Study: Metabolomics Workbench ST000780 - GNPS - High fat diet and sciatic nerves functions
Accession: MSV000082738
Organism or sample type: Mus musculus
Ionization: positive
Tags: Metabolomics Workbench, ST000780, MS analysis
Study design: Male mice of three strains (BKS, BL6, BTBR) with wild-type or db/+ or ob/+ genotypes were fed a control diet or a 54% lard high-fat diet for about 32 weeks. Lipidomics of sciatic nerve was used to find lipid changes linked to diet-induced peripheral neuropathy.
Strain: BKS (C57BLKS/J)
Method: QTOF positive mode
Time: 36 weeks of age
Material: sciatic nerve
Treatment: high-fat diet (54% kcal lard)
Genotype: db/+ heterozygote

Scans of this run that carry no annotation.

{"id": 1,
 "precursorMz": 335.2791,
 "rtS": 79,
 "Mz": [59.0638,149.0280,195.0425,214.9492,256.9620],
 "y": [0.144,0.457,0.697,0.731,1.000]}

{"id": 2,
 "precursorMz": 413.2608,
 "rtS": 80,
 "Mz": [100.1173,146.8760,148.8908,232.9812,234.1494,250.9917,267.2346,293.0032,294.0066,295.9093,301.2047,311.0109,353.0080,353.0246,353.0582,353.1851,394.9695,413.2603],
 "y": [0.012,0.016,0.032,0.217,0.006,0.050,0.012,0.237,0.006,0.013,0.010,0.075,0.007,0.010,0.061,0.014,0.011,1.000]}

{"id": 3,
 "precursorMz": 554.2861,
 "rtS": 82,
 "Mz": [91.0575,93.0703,103.0408,121.1028,183.1421,197.1355,211.2056,354.2887,365.3072,371.2290,413.2665,494.2578,535.9460,537.3273,554.2874],
 "y": [0.033,0.011,0.013,0.018,0.011,0.012,0.016,0.021,0.026,0.016,1.000,0.012,0.019,0.032,0.670]}

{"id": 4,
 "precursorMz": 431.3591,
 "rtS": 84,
 "Mz": [59.0631,116.9675,195.0364,237.0821],
 "y": [1.000,0.051,0.139,0.170]}

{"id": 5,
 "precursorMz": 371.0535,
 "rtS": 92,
 "Mz": [59.0626,59.0738,85.0317,116.9664,134.9783,152.9936,195.0340,329.0078,336.2898,371.0514],
 "y": [0.360,0.063,0.075,0.602,0.063,0.067,0.986,0.370,0.100,1.000]}

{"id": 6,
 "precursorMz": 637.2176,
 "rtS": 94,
 "Mz": [59.0636,515.3280,577.1431,577.1693,577.2489,601.2082,619.4341,620.4109,635.1726,637.2186],
 "y": [0.141,0.006,0.010,0.010,0.014,0.014,0.011,0.024,0.014,1.000]}

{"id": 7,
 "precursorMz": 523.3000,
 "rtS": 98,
 "Mz": [86.0983,87.1049,116.9652,124.9985,184.0724,185.0760,195.0328,265.1665,505.3258,505.3637,523.3013],
 "y": [0.015,0.010,0.022,0.023,0.612,0.126,0.044,0.014,0.010,0.039,1.000]}

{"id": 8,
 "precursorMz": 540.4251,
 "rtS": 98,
 "Mz": [100.1125,133.0891,177.1128,195.0348,283.1745,327.2021,372.9709,437.1950,441.3232,480.1571,523.4146,540.4261],
 "y": [0.135,0.038,0.018,0.028,0.011,0.140,0.029,0.063,0.041,0.022,0.023,1.000]}

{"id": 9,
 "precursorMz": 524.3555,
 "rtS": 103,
 "Mz": [86.0966,88.0391,100.1141,125.0001,133.0842,135.1153,155.0103,166.0692,184.0728,185.0757,186.0773,195.0266,195.0417,265.2534,321.2107,330.3368,339.2891,352.2933,419.2482,419.2812,425.2418,465.2521,506.2881,506.3454,524.3578],
 "y": [0.011,0.012,0.014,0.009,0.006,0.013,0.024,0.006,0.401,0.160,0.132,0.010,0.020,0.015,0.009,0.009,0.254,0.025,0.051,0.007,0.014,0.021,0.054,0.035,1.000]}

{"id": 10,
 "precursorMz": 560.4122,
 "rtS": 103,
 "Mz": [89.0607,121.0651,133.0862,147.0800,161.9614,162.9573,165.0906,177.1127,191.1035,209.1197,221.1374,236.0001,261.2255,305.2463,315.1834,331.2519,339.2865,349.2720,377.2310,403.2315,439.1890,457.2010,500.2441,500.3125,501.2348,543.3854,544.3422,560.4114],
 "y": [0.023,0.022,0.057,0.011,0.008,0.045,0.027,0.027,0.009,0.016,0.016,0.008,0.034,0.104,0.016,0.010,0.024,0.035,0.018,0.107,0.290,0.017,0.240,0.009,0.187,0.458,0.009,1.000]}

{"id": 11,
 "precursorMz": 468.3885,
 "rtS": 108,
 "Mz": [89.0611,133.0863,177.1114,195.1222,221.1368,239.1477,283.1746,451.3600,468.3860],
 "y": [0.135,0.189,0.096,0.023,0.012,0.033,0.837,0.300,1.000]}

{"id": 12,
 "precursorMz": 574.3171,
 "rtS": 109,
 "Mz": [119.0860,133.0661,171.0460,184.0719,197.1003,199.1123,253.1268,269.1201,271.1343,275.1461,287.1299,289.1467,403.1875,405.2065,419.1970,421.2019,423.2172,437.2008,539.2762,557.2870,574.3161],
 "y": [0.330,0.041,0.016,0.013,0.011,0.014,0.020,0.018,0.057,0.015,0.011,0.052,0.016,0.011,0.012,0.172,0.161,0.012,0.053,1.000,0.364]}

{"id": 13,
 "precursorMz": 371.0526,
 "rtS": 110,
 "Mz": [59.0633,73.0488,114.9528,116.9676,146.8684,159.0139,195.0330,195.0431,228.1276,268.2603,268.9488,328.9997,354.2676,371.0559],
 "y": [0.151,0.013,0.044,0.464,0.013,0.039,0.323,0.214,0.047,0.102,0.119,0.188,0.166,1.000]}

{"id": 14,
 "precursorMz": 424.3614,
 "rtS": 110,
 "Mz": [85.0294,89.0612,133.0860,151.0968,177.1122,195.1232,221.1375,239.1489,407.2508,407.3354,424.3560],
 "y": [0.025,0.178,0.245,0.028,0.068,0.042,0.013,1.000,0.011,0.501,0.950]}

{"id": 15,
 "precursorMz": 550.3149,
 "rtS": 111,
 "Mz": [86.0974,119.0857,124.9965,129.0530,133.0639,135.0793,149.0224,175.0618,184.0730,185.0775,195.0381,207.0595,209.1315,235.1518,237.1630,279.1214,283.0941,297.1220,309.1321,341.1395,399.1768,399.1991,413.1902,428.0124,475.2396,515.2690,533.2380,533.2856],
 "y": [0.032,0.517,0.034,0.025,0.092,0.073,0.050,0.029,0.878,0.030,0.043,0.047,0.038,0.050,0.252,0.102,0.037,0.030,0.121,0.069,0.145,0.096,0.122,0.027,0.038,0.030,0.058,1.000]}

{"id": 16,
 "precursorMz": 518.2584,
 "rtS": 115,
 "Mz": [86.0985,104.1077,145.0706,146.9813,147.0474,176.9895,179.9837,312.7780,313.2759,313.3249,321.1800,335.2629,457.1991,459.2489,475.2184,477.1725,518.2628],
 "y": [0.012,0.061,0.028,0.029,0.018,0.009,0.009,0.008,0.074,0.016,0.064,0.008,0.277,0.689,0.154,0.040,1.000]}

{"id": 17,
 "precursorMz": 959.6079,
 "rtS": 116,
 "Mz": [308.2949,339.2889,419.2542,462.2935,478.7706,480.3056,959.6001],
 "y": [0.010,0.154,0.018,0.132,0.011,0.877,1.000]}

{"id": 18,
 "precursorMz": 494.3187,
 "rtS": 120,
 "Mz": [116.9679,134.9771,195.0357,282.2770,282.3006,300.2897,339.2883,494.3186],
 "y": [0.124,0.017,1.000,0.059,0.010,0.062,0.020,0.201]}

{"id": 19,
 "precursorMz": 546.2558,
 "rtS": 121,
 "Mz": [100.1178,104.1060,161.9636,165.0916,184.0728,195.0373,232.9854,254.0058,341.2925,348.2539,427.0078,443.2565,449.3896,457.1967,475.2124,486.2614,487.0300,487.2090,487.2704,503.2213,518.2487,529.3601,546.2523],
 "y": [0.013,0.043,0.026,0.006,0.028,0.363,0.007,0.007,0.032,0.025,0.027,0.037,0.065,0.028,0.010,0.151,0.019,0.010,0.281,0.049,0.106,0.027,1.000]}

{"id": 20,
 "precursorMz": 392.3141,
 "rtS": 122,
 "Mz": [69.0360,81.0185,113.0610,136.0753,149.0249,150.0246,150.0868,167.0340,178.1214,192.1326,206.1445,207.1143,207.1586,208.1704,221.1763,222.1909,233.1687,250.1786,262.1784,271.9429,276.1920,276.2013,293.1057,320.9123,322.0105,357.2969,374.3016,392.3116],
 "y": [0.009,0.030,0.055,0.010,0.027,0.017,0.013,0.011,0.014,0.023,0.018,0.016,0.012,0.016,0.048,0.037,0.013,0.013,0.427,0.070,0.067,0.032,0.014,0.020,0.020,0.031,0.125,1.000]}

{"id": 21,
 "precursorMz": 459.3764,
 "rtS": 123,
 "Mz": [59.0624,71.0886,297.2459,314.1473,319.1904,338.9568,338.9724,370.2131,399.2569,442.3150,459.3813],
 "y": [0.489,0.015,0.020,0.042,0.053,0.043,0.103,0.034,0.071,0.024,1.000]}

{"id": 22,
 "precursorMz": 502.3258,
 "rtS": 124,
 "Mz": [88.0755,100.1093,104.1056,120.9638,133.0991,195.0020,339.2857,361.2619,379.2561,379.2889,405.3499,415.2110,441.2325,441.9841,442.1599,443.2495,459.2449,485.3463,500.6688],
 "y": [0.031,0.046,0.022,0.023,0.014,0.040,0.261,0.021,0.014,0.034,0.024,0.019,0.184,0.045,0.015,0.264,1.000,0.090,0.016]}

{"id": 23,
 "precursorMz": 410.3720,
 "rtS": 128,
 "Mz": [58.8978,59.0628,71.0886,113.1316,115.0768,121.0303,149.0233,167.0347,195.0381,253.2291,261.1473,279.1648,352.3054,352.3173,369.2021,375.2625,375.3016,375.3344,393.2283,393.2491,393.3174,393.3846,410.3730],
 "y": [0.007,0.579,0.022,0.018,0.017,0.015,0.206,0.024,0.009,0.010,0.018,0.026,0.006,0.028,0.023,0.012,0.012,0.006,0.089,0.006,0.012,0.006,1.000]}

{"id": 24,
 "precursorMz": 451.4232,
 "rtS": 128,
 "Mz": [55.0541,59.0629,83.0849,100.1125,109.1055,223.1653,317.2951,335.2927,352.3185,355.2571,451.4236],
 "y": [0.015,0.038,0.026,0.332,0.013,0.012,0.032,0.128,1.000,0.023,0.525]}

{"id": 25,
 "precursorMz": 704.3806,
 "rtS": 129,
 "Mz": [104.1102,184.0733,195.0340,196.0392,492.3334,510.3546,584.2603,704.3794],
 "y": [0.027,0.107,0.016,0.012,0.059,1.000,0.020,0.185]}

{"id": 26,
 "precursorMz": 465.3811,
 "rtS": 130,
 "Mz": [155.0091,173.0217,283.1781,292.3000,293.3027,310.3106,311.3125,391.2815,422.2746,447.3056,463.8386],
 "y": [0.029,0.030,0.020,0.148,1.000,0.076,0.658,0.119,0.020,0.623,0.022]}

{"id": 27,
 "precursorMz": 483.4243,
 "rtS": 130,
 "Mz": [89.0607,90.0633,104.1076,125.0016,133.0861,134.0901,152.1043,177.1126,178.1149,184.0725,195.1226,196.1238,239.1480,240.1554,282.2846,283.0486,283.1743,283.2766,284.1784,358.0604,441.2089,466.3806,481.8590],
 "y": [0.199,0.049,0.032,0.012,0.266,0.070,0.016,0.120,0.053,0.021,0.039,0.018,0.043,0.032,0.018,0.013,1.000,0.014,0.876,0.015,0.017,0.503,0.026]}

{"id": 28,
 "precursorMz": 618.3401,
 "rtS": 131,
 "Mz": [88.0771,119.0861,133.0651,235.1504,243.1033,263.1277,307.1165,397.1997,411.1812,531.2723,616.3763,618.3400],
 "y": [0.112,0.107,0.028,0.008,0.005,0.052,0.015,0.058,0.033,0.368,0.008,1.000]}

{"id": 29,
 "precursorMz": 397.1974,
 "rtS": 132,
 "Mz": [91.0580,105.0715,117.0715,119.0860,133.0659,133.0975,149.0227,150.0291,175.1456,195.1272,197.1340,200.1489,256.9603,262.1464,263.1279,270.2316,277.0301,288.2405,296.1975,335.3018,352.3084,352.3340,362.2687,380.2113,380.2755,380.2933,380.3380,397.2006],
 "y": [0.098,0.051,0.061,0.795,0.051,0.037,0.106,0.055,0.037,0.039,0.035,0.055,0.087,0.036,0.054,0.220,0.046,0.202,0.157,0.071,0.042,0.068,0.117,0.054,0.085,0.266,0.049,1.000]}

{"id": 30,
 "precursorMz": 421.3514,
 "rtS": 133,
 "Mz": [59.0611,89.0644,91.0532,95.0909,116.9779,119.0870,133.0886,149.0969,155.0743,155.0857,174.1349,195.0357,198.9600,212.1478,214.1310,216.1773,239.1455,256.9662,256.9945,296.3051,313.9924,361.2164,368.3387,378.3649,404.2885,404.3422],
 "y": [0.153,0.125,0.142,0.065,0.036,0.145,0.407,0.040,0.083,0.041,0.088,0.139,0.561,0.097,0.146,0.098,1.000,0.213,0.319,0.114,0.294,0.126,0.096,0.452,0.733,0.067]}

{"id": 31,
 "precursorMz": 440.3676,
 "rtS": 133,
 "Mz": [57.0391,85.0300,89.0620,90.0648,91.0646,98.9855,133.0860,134.0893,135.0888,163.1483,177.1150,178.1165,179.1160,239.1487,240.1524,241.1537,266.2826,299.2984,320.1949,335.2863,366.2714,381.2950,397.2609,397.2819,422.2782,422.3054,422.3618,423.3594],
 "y": [0.101,0.220,0.237,0.098,0.070,0.076,0.322,0.232,0.113,0.044,0.092,0.061,0.106,0.547,0.826,1.000,0.063,0.119,0.041,0.056,0.073,0.120,0.084,0.084,0.118,0.260,0.095,0.825]}

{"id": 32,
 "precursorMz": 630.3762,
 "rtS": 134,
 "Mz": [55.0567,83.0869,100.1134,119.0859,133.0650,235.1486,237.1647,243.1028,261.1130,263.1272,307.1180,397.2007,411.1793,531.2724,628.3571,630.3755],
 "y": [0.005,0.012,0.145,0.150,0.039,0.011,0.006,0.007,0.005,0.070,0.024,0.083,0.037,0.450,0.008,1.000]}

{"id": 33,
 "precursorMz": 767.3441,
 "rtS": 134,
 "Mz": [116.9708,119.0882,195.0363,217.0185,237.0813,511.2026,511.2220,529.2130,532.2449,532.2889,668.4714,767.3474],
 "y": [0.026,0.014,0.288,0.025,1.000,0.212,0.110,0.038,0.029,0.048,0.022,0.427]}

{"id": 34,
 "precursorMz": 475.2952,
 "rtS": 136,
 "Mz": [158.9959,292.3019,294.2636,295.1937,296.1942,310.3094,313.2045,354.2332,355.2144,363.1686,373.2235,415.2327,415.2663],
 "y": [0.013,0.022,0.020,1.000,0.035,0.013,0.139,0.013,0.497,0.010,0.037,0.058,0.027]}

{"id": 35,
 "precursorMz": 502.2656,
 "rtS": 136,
 "Mz": [161.9749,165.0936,174.9462,295.1908,422.3826,441.2094,441.2343,441.9805,443.2543,459.2267,459.2589,485.3256,502.2654],
 "y": [0.013,0.011,0.008,0.014,0.012,0.115,0.022,0.016,0.013,0.082,0.029,0.016,1.000]}

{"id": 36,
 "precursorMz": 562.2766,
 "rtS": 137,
 "Mz": [161.9608,162.9560,235.9948,439.8143,441.2045,459.2141,477.2291,501.1554,502.2578,503.2517,562.2828],
 "y": [0.019,0.020,0.020,0.020,0.898,0.116,0.017,0.030,1.000,0.080,0.247]}

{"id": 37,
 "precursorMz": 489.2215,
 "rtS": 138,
 "Mz": [146.8723,148.8871,148.8992,195.0336,232.9838,233.0074,250.9921,282.2526,294.9935,295.1899,359.2730,429.1139,431.1232,446.2459,446.2675,489.2222],
 "y": [0.017,0.086,0.017,0.030,0.422,0.016,0.102,0.027,0.067,0.006,0.053,0.022,0.015,0.063,0.015,1.000]}

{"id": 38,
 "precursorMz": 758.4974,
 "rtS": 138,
 "Mz": [161.9641,184.0795,221.0897,281.0445,341.0167,379.2467,401.2859,429.0878,441.2062,441.9796,459.1981,459.2216,464.3055,501.2787,502.2583,503.1115,578.4637,638.4637,698.3305,758.5007],
 "y": [0.037,0.011,0.016,0.027,0.020,0.011,0.016,0.062,0.686,0.052,0.012,0.088,0.018,0.018,1.000,0.012,0.013,0.028,0.043,0.765]}

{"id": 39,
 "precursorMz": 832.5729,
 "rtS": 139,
 "Mz": [184.0748,237.1532,254.2794,284.2944,302.3062,302.3286,441.1946,531.2585,531.2854,531.3076,533.2889,553.2501,554.2521,554.2802,575.4432,575.4584,647.5987,717.6811,772.4014,832.5658],
 "y": [0.015,0.026,0.018,0.103,0.354,0.030,0.012,0.078,0.010,0.007,0.026,0.081,0.076,0.020,0.014,0.021,0.058,0.023,0.008,1.000]}

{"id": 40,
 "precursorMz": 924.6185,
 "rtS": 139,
 "Mz": [177.1116,195.1240,217.0189,377.3263,394.3546,411.0398,464.3344,487.3064,531.2884,546.3477,548.3089,590.3229,864.4826,924.6223],
 "y": [0.014,0.263,0.035,0.602,1.000,0.109,0.016,0.024,0.117,0.025,0.042,0.044,0.032,0.121]}

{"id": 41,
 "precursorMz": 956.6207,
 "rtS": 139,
 "Mz": [424.3589,426.3566,700.2357,700.4373,896.3958,956.6165],
 "y": [0.034,1.000,0.013,0.026,0.049,0.156]}

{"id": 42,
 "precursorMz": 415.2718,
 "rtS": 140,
 "Mz": [119.0858,281.1797,295.0047,295.1935,296.1966,303.0815,313.2034,355.2162],
 "y": [0.038,0.022,0.018,1.000,0.033,0.030,0.110,0.215]}

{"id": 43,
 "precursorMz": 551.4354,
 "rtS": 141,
 "Mz": [111.0433,119.0863,120.0898,133.0639,134.0669,135.0825,175.0603,195.0348,232.9802,236.1498,237.1653,238.1662,264.1356,279.1220,292.3100,295.1935,309.1323,310.1389,313.2034,400.2126,413.1899,414.1909,414.2075,446.2986,464.3123,491.2289,534.2870,551.4335],
 "y": [0.045,0.336,0.158,0.073,0.042,0.027,0.035,0.051,0.027,0.035,0.072,0.090,0.040,0.055,0.038,0.525,0.072,0.049,0.069,0.046,0.035,0.031,0.052,0.045,0.162,0.102,1.000,0.310]}

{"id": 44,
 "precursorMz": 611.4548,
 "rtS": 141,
 "Mz": [195.0314,232.9847,281.1773,295.0056,295.1931,296.1902,313.2036,355.0699,355.2137,356.0672,356.0828,411.1761,453.1901,483.2854,489.2246,490.2036,490.2521,491.1388,491.2245,502.2571,551.1704,551.2161,551.2761,551.4359,569.4512,594.3932,609.2775,611.4557],
 "y": [0.024,0.043,0.038,0.017,1.000,0.025,0.087,0.041,0.125,0.029,0.019,0.026,0.029,0.041,0.046,0.025,0.030,0.024,0.168,0.030,0.033,0.052,0.064,0.859,0.019,0.016,0.016,0.390]}

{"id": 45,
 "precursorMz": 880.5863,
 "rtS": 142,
 "Mz": [119.0870,151.0963,263.1331,307.1188,333.2983,350.3267,397.2038,411.1661,411.1878,531.2715,548.2994,818.5020,820.5529,880.5902],
 "y": [0.053,0.067,0.030,0.029,0.050,0.112,0.100,0.012,0.013,1.000,0.423,0.016,0.018,0.147]}

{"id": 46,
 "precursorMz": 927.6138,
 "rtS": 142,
 "Mz": [292.3062,310.3054,355.2709,379.3304,394.3484,415.0515,446.3075,464.3135,465.3156,532.2763,548.2940,611.4542,671.2364,671.2930,671.4455,807.4022,823.4095,867.4022,867.6080,927.6109],
 "y": [0.059,0.072,0.016,0.013,0.047,0.022,0.078,1.000,0.014,0.088,0.020,0.103,0.011,0.017,0.062,0.068,0.025,0.032,0.032,0.702]}

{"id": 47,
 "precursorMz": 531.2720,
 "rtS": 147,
 "Mz": [91.0570,104.1103,111.0443,117.0697,119.0862,119.1188,133.0660,135.0791,135.0884,177.0957,195.0351,217.1247,235.1503,243.1017,261.1085,263.1266,277.1207,279.1202,307.1200,337.1952,397.2005,411.1743,471.1215,471.3135,472.2878,472.3216,529.5626,531.2721],
 "y": [0.008,0.006,0.010,0.018,0.472,0.005,0.102,0.007,0.008,0.006,0.007,0.007,0.036,0.021,0.012,0.061,0.006,0.008,0.036,0.011,0.075,0.075,0.006,0.021,0.009,0.009,0.006,1.000]}

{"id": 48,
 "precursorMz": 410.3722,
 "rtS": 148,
 "Mz": [57.0726,59.0624,69.0699,71.0887,97.0662,113.1331,115.0744,121.0206,121.0266,133.1023,149.0225,155.1204,167.0324,172.1415,217.0143,239.1405,261.1481,279.1633,321.2094,321.2227,328.2292,336.1813,393.2243,393.3209,393.3809,410.3681],
 "y": [0.030,0.200,0.030,0.027,0.014,0.042,0.066,0.012,0.030,0.017,1.000,0.041,0.097,0.024,0.022,0.011,0.080,0.097,0.049,0.013,0.124,0.050,0.298,0.145,0.022,0.272]}

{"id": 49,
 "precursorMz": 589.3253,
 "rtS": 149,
 "Mz": [59.0636,119.0889,305.2461,306.2494,307.2387,395.0573,459.2978,459.3350,485.2572,529.2284,530.2014,531.2611,531.2779,571.3499,589.3224],
 "y": [0.151,0.007,0.010,0.020,0.017,0.016,0.050,0.007,0.008,0.007,0.009,0.005,0.013,0.042,1.000]}

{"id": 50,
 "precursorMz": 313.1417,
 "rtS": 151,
 "Mz": [59.0627,67.0545,91.0558,149.0237,205.0840,217.0196,222.1338,239.0708,295.1451,295.2251,296.1935,313.1395],
 "y": [0.185,0.066,0.853,1.000,0.340,0.089,0.060,0.124,0.138,0.069,0.345,0.195]}

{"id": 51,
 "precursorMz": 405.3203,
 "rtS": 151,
 "Mz": [57.0347,57.0704,81.0696,85.1062,95.0873,149.0210,167.0326,195.0385,313.2726,323.2086,327.9503,345.2166,370.3007,387.3038,387.3255,388.2932,388.3377],
 "y": [0.017,0.035,0.041,0.085,0.067,0.084,0.089,0.225,1.000,0.124,0.042,0.043,0.265,0.947,0.091,0.227,0.181]}
